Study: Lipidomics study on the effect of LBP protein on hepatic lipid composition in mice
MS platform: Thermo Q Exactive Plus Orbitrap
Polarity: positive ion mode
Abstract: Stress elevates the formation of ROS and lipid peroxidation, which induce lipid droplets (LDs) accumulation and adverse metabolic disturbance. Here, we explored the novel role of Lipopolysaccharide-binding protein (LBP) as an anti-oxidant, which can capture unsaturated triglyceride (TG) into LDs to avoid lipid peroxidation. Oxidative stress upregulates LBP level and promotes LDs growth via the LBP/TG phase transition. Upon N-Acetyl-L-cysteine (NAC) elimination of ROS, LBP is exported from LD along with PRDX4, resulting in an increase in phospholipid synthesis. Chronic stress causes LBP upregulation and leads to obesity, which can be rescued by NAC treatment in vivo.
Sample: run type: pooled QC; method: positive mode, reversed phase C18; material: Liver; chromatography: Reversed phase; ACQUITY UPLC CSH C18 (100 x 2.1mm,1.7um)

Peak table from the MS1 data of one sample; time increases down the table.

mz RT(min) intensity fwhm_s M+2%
752.5255 7.60 4.3e5 7 -
921.4854 7.60 3.3e5 6 -
892.5289 7.62 1.7e6 7 -
836.5259 7.62 1.3e6 6 16
670.2453 7.62 1.2e6 6 -
213.6397 7.62 1.0e6 7 -
671.2460 7.62 9.7e5 6 -
380.3325 7.62 5.8e5 7 -
213.8905 7.62 5.8e5 7 -
213.8967 7.62 3.5e5 8 -
766.5414 7.64 2.1e6 7 -
201.1359 7.64 1.6e6 7 -
944.5432 7.64 1.3e6 7 17
201.1419 7.64 1.2e6 7 -
851.5466 7.64 9.6e5 6 -
201.3867 7.64 8.6e5 7 -
678.5096 7.64 6.4e5 7 -
201.3927 7.64 6.0e5 8 -
213.6462 7.64 6.0e5 7 -
1680.1025 7.64 5.6e5 6 -
888.5091 7.64 5.5e5 8 -
301.5416 7.64 5.5e5 7 -
805.4716 7.64 5.2e5 5 -
1609.1092 7.64 5.1e5 7 -
863.6068 7.64 3.9e5 11 -
1254.8361 7.64 3.8e5 5 -
628.5549 7.64 3.5e5 295 -
842.5133 7.67 2.9e6 8 22
894.5273 7.67 2.8e6 7 15
827.0405 7.67 7.9e5 5 -
1630.0871 7.67 5.6e5 5 -
1226.8119 7.67 4.9e5 5 77
301.5472 7.67 4.2e5 10 -
1231.7686 7.67 3.7e5 5 -
962.5166 7.67 3.6e5 8 -
421.7556 7.67 3.5e5 11 -
850.5997 7.69 4.0e5 7 -
816.5557 7.69 4.0e5 8 -
790.5630 7.71 4.0e6 7 -
339.2906 7.71 2.9e6 7 -
337.2749 7.71 2.3e6 7 -
795.5186 7.71 2.0e6 7 -
670.4713 7.71 1.9e6 7 -
763.5134 7.71 1.8e6 8 -
773.5359 7.71 1.7e6 7 -
926.5795 7.71 1.1e6 8 -
649.5235 7.71 5.7e5 7 -
698.5028 7.71 5.4e5 6 -
1154.7556 7.71 5.4e5 5 -
817.4992 7.71 5.1e5 7 -
723.5444 7.73 1.6e6 7 15
880.5886 7.73 1.5e6 7 69
824.5843 7.73 4.3e5 9 -
701.5627 7.76 8.2e6 7 11
830.4992 7.76 5.0e6 9 15
852.4810 7.76 1.5e6 9 -
783.5667 7.76 8.7e5 8 -
634.5113 7.76 5.7e5 5 -
846.4654 7.76 5.3e5 8 -
874.4595 7.76 4.5e5 9 -
1616.0220 7.76 4.0e5 5 -
202.1255 7.76 3.4e5 7 -
704.5261 7.78 5.1e6 11 11
726.5080 7.78 7.7e5 7 -
868.4466 7.78 3.4e5 8 -
728.5252 7.80 5.9e5 12 -
776.5238 7.82 6.2e6 7 -
736.4951 7.82 2.1e6 7 -
549.4898 7.82 9.1e5 7 -
792.4968 7.82 7.4e5 5 -
856.5167 7.82 5.3e5 7 -
758.4753 7.82 4.5e5 5 -
868.5296 7.84 1.8e6 12 -
920.5441 7.84 8.9e5 9 -
712.4934 7.84 5.2e5 8 -
834.5311 7.87 2.7e6 10 -
903.4995 7.87 1.4e6 8 -
809.5780 7.87 5.9e5 6 -
768.5558 7.89 4.2e6 6 -
738.5109 7.89 2.6e6 6 12
889.6344 7.89 1.7e6 6 -
897.4891 7.89 1.5e6 6 -
313.2746 7.89 1.4e6 12 -
686.1845 7.89 1.3e6 6 52
1712.0815 7.89 8.3e5 5 -
738.5465 7.89 8.1e5 5 -
790.5345 7.89 8.0e5 6 -
888.6257 7.89 6.4e5 6 -
830.1435 7.89 5.6e5 8 -
822.5660 7.89 5.1e5 5 -
524.3736 7.89 4.9e5 23 -
314.2697 7.89 3.5e5 63 -
207.6395 7.91 5.5e6 8 -
207.6458 7.91 4.0e6 8 -
1660.1366 7.91 3.4e6 8 57
207.8902 7.91 2.8e6 8 -
905.5971 7.91 2.6e6 8 -
207.8966 7.91 2.2e6 8 -
1689.1025 7.91 1.5e6 5 -
1718.0646 7.91 1.4e6 5 -
1740.0459 7.91 1.2e6 6 58
874.6128 7.91 1.1e6 8 -
617.5164 7.91 8.9e5 5 -
438.5045 7.91 8.8e5 6 -
219.1371 7.91 8.3e5 6 -
1737.0996 7.91 8.2e5 5 -
960.6557 7.91 7.5e5 6 -
850.6011 7.91 7.5e5 9 -
946.6407 7.91 7.1e5 5 -
219.1435 7.91 5.5e5 5 -
800.5806 7.91 4.8e5 5 -
812.5249 7.93 8.2e6 6 18
538.5216 7.93 4.1e6 8 -
1621.0363 7.93 9.0e5 5 -
842.5927 7.93 8.3e5 12 -
1610.1193 7.95 4.0e6 6 45
531.4092 7.95 1.0e6 5 -
1594.0781 7.95 6.7e5 5 -
1639.0798 7.95 6.6e5 8 -
784.4895 7.97 3.7e6 8 -
1560.1046 7.97 3.6e6 5 53
818.5126 7.97 1.8e6 6 29
1542.0588 7.97 1.7e6 5 -
840.5768 7.97 1.5e6 6 -
1647.0506 7.97 9.3e5 5 -
387.2904 7.97 6.7e5 5 -
780.1646 7.97 6.3e5 5 -
839.6083 7.97 5.3e5 14 -
279.0941 7.97 4.7e5 15 -
518.4077 7.97 4.7e5 114 -
217.1078 7.97 4.0e5 32 -
742.5407 8.00 3.4e6 6 -
774.5694 8.00 2.5e6 8 -
339.2905 8.00 1.6e6 9 -
1584.1057 8.00 1.3e6 6 81
826.5989 8.00 1.0e6 10 -
870.5270 8.00 7.2e5 10 -
907.5337 8.02 7.6e6 8 18
826.5395 8.02 4.6e6 8 -
930.6105 8.02 2.3e6 6 24
201.1358 8.02 1.2e6 6 -
1510.0894 8.02 1.2e6 9 -
929.5174 8.02 8.9e5 6 -
923.5010 8.02 8.2e5 8 -
201.1417 8.02 8.0e5 8 -
824.5909 8.02 7.8e5 11 -
854.6292 8.02 7.7e5 6 -
201.3867 8.02 6.8e5 6 -
1669.0484 8.02 6.0e5 6 58
201.3922 8.02 4.4e5 5 -
225.6413 8.02 3.8e5 5 -
299.2591 8.02 3.4e5 18 -
752.5238 8.04 6.5e6 7 -
798.5670 8.04 9.1e5 5 -
1534.0876 8.04 8.3e5 5 -
594.4891 8.04 6.0e5 5 -
1615.0865 8.04 5.4e5 6 -
848.5922 8.04 5.2e5 4 -
768.4984 8.04 4.0e5 8 -
309.2070 8.04 3.6e5 42 -
313.2384 8.04 3.5e5 10 -
727.5787 8.06 4.3e5 6 -
835.5366 8.08 8.0e6 6 16
857.5193 8.08 6.3e6 6 -
810.5796 8.08 5.3e6 6 5
650.4431 8.08 1.5e6 8 -
429.3743 8.08 8.6e5 10 -
873.4850 8.08 6.4e5 5 -
880.5903 8.10 2.5e6 11 23
879.5013 8.10 1.0e6 6 -
672.4250 8.10 6.1e5 5 -
828.4808 8.10 5.5e5 5 -
850.2548 8.12 7.0e6 6 66
814.5394 8.12 4.7e6 5 -
883.5340 8.14 1.5e6 6 -
549.4905 8.14 6.8e5 5 -
832.5135 8.14 4.6e5 5 -
810.5305 8.16 4.1e6 10 -
794.5141 8.16 3.1e6 5 -
1534.0875 8.16 1.4e6 5 -
712.4956 8.16 1.3e6 4 -
1548.1029 8.16 1.2e6 4 -
878.5787 8.18 1.0e7 6 -
1512.1061 8.18 9.2e6 5 43
601.5222 8.18 6.5e6 6 10
861.5531 8.18 3.0e6 7 19
1584.1027 8.18 2.3e6 7 -
804.0484 8.18 2.0e6 6 -
1574.1120 8.18 8.8e5 6 -
756.1817 8.18 8.6e5 7 -
767.5468 8.18 8.5e5 11 -
311.2593 8.18 5.4e5 4 -
728.5249 8.18 4.7e5 8 -
201.6458 8.20 6.4e6 8 -
844.5273 8.20 2.3e6 12 87
829.0571 8.20 1.5e6 5 -
806.1579 8.20 1.2e6 9 -
817.5612 8.20 1.2e6 9 -
1206.8323 8.20 9.0e5 6 -
850.6085 8.20 5.8e5 18 -
